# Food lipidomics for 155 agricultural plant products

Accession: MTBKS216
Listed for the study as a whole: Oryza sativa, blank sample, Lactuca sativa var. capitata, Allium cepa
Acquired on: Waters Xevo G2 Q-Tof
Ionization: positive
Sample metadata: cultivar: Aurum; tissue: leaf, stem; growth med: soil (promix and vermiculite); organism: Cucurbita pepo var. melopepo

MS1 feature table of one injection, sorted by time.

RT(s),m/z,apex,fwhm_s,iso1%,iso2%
105,538.341,3.5e2,2,-,-
105,539.340,2.9e2,2,-,-
105,618.419,1.5e3,2,-,-
105,174.127,3.8e2,5,-,-
105,367.264,4.4e2,4,-,-
105,181.127,3.9e2,4,-,-
106,350.316,1.4e3,5,17,-
106,583.414,4.7e2,3,-,-
106,149.022,4.2e2,4,-,-
106,350.321,1.1e3,2,-,-
106,349.249,5.3e2,2,-,-
106,512.420,3.5e2,4,-,-
106,518.342,1.1e3,4,46,-
106,620.403,8.1e2,2,-,-
106,170.130,8.0e2,5,-,-
106,602.426,6.1e2,3,-,-
106,171.143,3.7e2,3,-,-
106,634.428,3.2e2,6,-,-
107,574.352,3.8e2,4,-,-
107,547.361,5.3e2,4,57,-
107,617.427,3.0e2,5,-,-
108,1088.882,4.4e2,4,-,-
108,603.399,6.6e2,4,-,-
108,532.354,4.3e2,5,-,-
108,235.164,4.1e2,2,-,-
108,634.417,3.5e2,5,-,-
109,600.416,4.4e2,3,-,-
109,384.292,5.6e2,3,36,-
109,197.004,4.0e2,6,-,-
109,583.401,3.1e2,3,-,-
109,602.436,5.4e2,4,-,-
109,612.219,3.4e2,1,-,-
109,199.166,3.3e2,2,-,-
110,170.127,5.3e2,3,20,-
110,468.389,3.7e2,4,-,-
110,584.427,5.6e2,2,-,-
110,672.422,4.8e2,1,-,-
110,1282.364,4.6e2,1,-,-
110,396.295,3.4e2,2,-,-
110,615.414,3.1e2,3,-,-
110,1278.324,3.0e2,3,-,-
111,618.430,8.0e2,3,-,-
111,144.982,6.0e2,5,-,-
111,953.258,3.8e2,3,71,-
111,962.292,3.4e2,1,-,-
111,586.435,3.3e2,3,-,-
111,1088.543,3.1e2,2,-,-
111,197.000,3.0e2,3,-,-
111,689.493,2.9e2,3,-,-
111,615.241,2.9e2,4,-,-
111,619.418,3.3e2,2,-,-
111,300.285,3.3e2,3,-,-
112,1278.022,1.6e3,3,-,-
112,118.086,3.6e2,4,-,-
112,614.227,3.6e2,2,-,-
112,620.452,3.2e2,2,-,-
112,583.408,5.0e2,2,-,-
112,330.298,4.4e2,3,-,-
112,424.369,3.4e2,3,-,-
112,585.429,3.3e2,3,-,-
112,615.402,6.3e2,2,45,-
112,1278.682,5.4e2,3,-,-
112,633.422,3.8e2,1,-,-
113,344.315,1.3e3,4,-,-
113,263.234,3.5e2,3,-,-
113,618.422,1.4e3,7,-,-
113,518.334,4.7e2,3,-,-
113,349.271,3.1e2,4,-,-
114,376.333,6.3e2,7,-,-
114,688.496,3.8e2,3,-,-
115,171.151,3.3e2,10,-,-
116,336.260,1.2e3,9,-,-
116,459.170,7.5e2,6,-,-
116,279.231,5.6e2,8,-,-
116,603.428,5.0e2,9,-,-
116,300.289,3.6e2,5,-,-
116,151.099,3.3e2,3,-,-
116,461.171,6.9e2,7,-,-
116,602.416,6.7e2,8,-,-
116,359.272,6.7e2,3,-,-
117,319.288,7.5e2,4,32,-
117,461.162,6.2e2,5,-,-
117,360.283,3.2e2,3,-,-
118,391.223,1.3e3,8,-,-
118,385.311,7.2e2,6,-,-
118,163.148,6.8e2,7,-,-
118,177.166,6.5e2,7,-,-
119,1082.875,6.7e2,5,215,-
119,275.258,6.5e2,6,-,-
119,242.247,5.9e2,6,-,-
119,1277.370,4.4e2,5,-,-
119,688.489,4.2e2,6,30,-
119,702.466,3.2e2,6,-,-
121,953.246,1.1e3,6,-,-
121,1273.056,4.1e2,5,-,-
121,364.331,3.4e2,7,-,-
122,600.422,4.7e2,10,-,-
122,279.158,4.1e2,7,-,-
122,197.001,3.3e2,7,-,-
122,1083.512,7.6e2,4,-,-
122,660.426,3.7e2,5,-,-
122,633.404,2.8e2,2,-,-
123,348.294,7.0e2,2,-,-
123,617.415,3.9e2,7,-,-
123,522.345,4.0e2,4,-,-
123,188.958,8.0e2,20,-,-
123,611.212,9.0e2,3,-,-
123,600.413,7.6e2,10,-,-
123,671.264,6.6e2,2,43,-
124,259.199,4.5e2,2,-,-
124,286.232,3.9e2,1,-,-
124,391.278,3.5e2,2,-,-
124,690.500,3.2e2,2,-,-
124,138.095,3.0e2,2,-,-
124,583.417,8.0e2,4,-,-
124,612.201,6.0e2,2,-,-
124,686.438,5.5e2,3,65,-
124,400.304,5.1e2,2,-,-
124,300.289,3.8e2,1,-,-
124,353.262,3.5e2,1,-,-
124,813.497,3.3e2,3,-,-
124,336.321,3.2e2,4,-,-
124,182.985,3.2e2,2,-,-
124,391.290,3.2e2,1,-,-
125,812.514,6.4e2,2,55,-
125,259.205,5.4e2,3,-,-
125,672.257,5.1e2,2,-,-
125,599.407,3.7e2,5,-,-
125,953.782,3.5e2,2,-,-
125,170.129,5.8e2,3,-,-
125,688.489,2.8e2,2,-,-
125,242.253,9.2e2,3,-,-
125,255.232,5.1e2,2,-,-
126,1272.018,4.2e2,2,-,-
126,147.932,1.1e3,4,-,-
126,149.929,8.5e2,4,-,-
126,171.149,5.5e2,3,-,-
126,798.474,3.6e2,2,-,-
126,838.523,3.5e2,1,-,-
126,841.559,3.2e2,8,-,-
126,149.023,6.0e2,4,-,-
126,719.456,5.7e2,2,-,-
126,700.454,1.1e3,3,-,-
126,329.266,4.6e2,5,-,-
127,170.126,5.6e2,4,-,-
127,581.391,2.8e2,2,-,-
128,856.539,6.1e2,8,-,-
128,584.419,4.5e2,3,-,-
128,161.060,3.5e2,2,-,-
128,840.542,8.6e2,5,-,-
128,358.367,7.2e2,3,-,-
128,625.432,6.2e2,5,-,-
128,352.320,5.2e2,4,-,-
128,633.406,4.0e2,7,-,-
128,845.476,3.8e2,2,-,-
128,118.089,3.0e2,5,-,-
129,146.982,8.3e2,2,-,-
129,840.525,5.8e2,5,-,-
129,393.275,5.2e2,4,-,-
129,300.291,5.2e2,18,-,-
129,841.535,5.1e2,3,-,-
129,691.249,3.8e2,5,-,-
129,313.365,3.2e2,3,-,-
129,184.074,1.5e3,2,-,-
129,838.536,3.0e2,8,-,-
130,199.172,5.9e2,5,-,-
130,567.281,3.8e2,6,-,-
130,567.453,3.5e2,4,-,-
130,701.464,2.9e2,4,-,-
130,512.328,1.2e3,4,-,-
130,690.496,4.5e2,5,-,-
130,1077.532,4.4e2,3,227,-
130,197.004,3.8e2,2,-,-
131,624.434,5.6e2,5,-,-
131,583.425,4.8e2,3,-,-
131,634.419,3.4e2,6,-,-
132,416.315,7.3e2,4,-,-
132,184.078,6.1e2,3,-,-
132,179.077,3.4e2,4,-,-
132,634.405,3.0e2,5,-,-
133,179.070,1.1e3,5,-,-
133,338.274,5.7e2,6,-,-
133,582.394,2.9e2,4,-,-
133,196.999,4.5e2,7,-,-
134,599.404,1.1e3,6,-,-
135,190.959,7.8e2,19,-,-
135,391.282,3.9e2,5,-,-
135,361.301,3.3e2,5,-,-
136,372.310,1.5e3,4,22,-
136,338.281,1.2e3,5,-,-
136,149.932,8.4e2,23,-,-
136,281.245,4.8e2,6,-,-
136,393.238,4.8e2,7,-,-
136,688.475,4.0e2,4,-,-
137,332.276,7.8e2,5,-,-
137,463.183,5.0e2,5,-,-
137,589.245,3.9e2,4,-,-
138,593.281,4.1e2,5,-,-
138,710.477,4.4e2,2,-,-
138,732.452,3.6e2,3,-,-
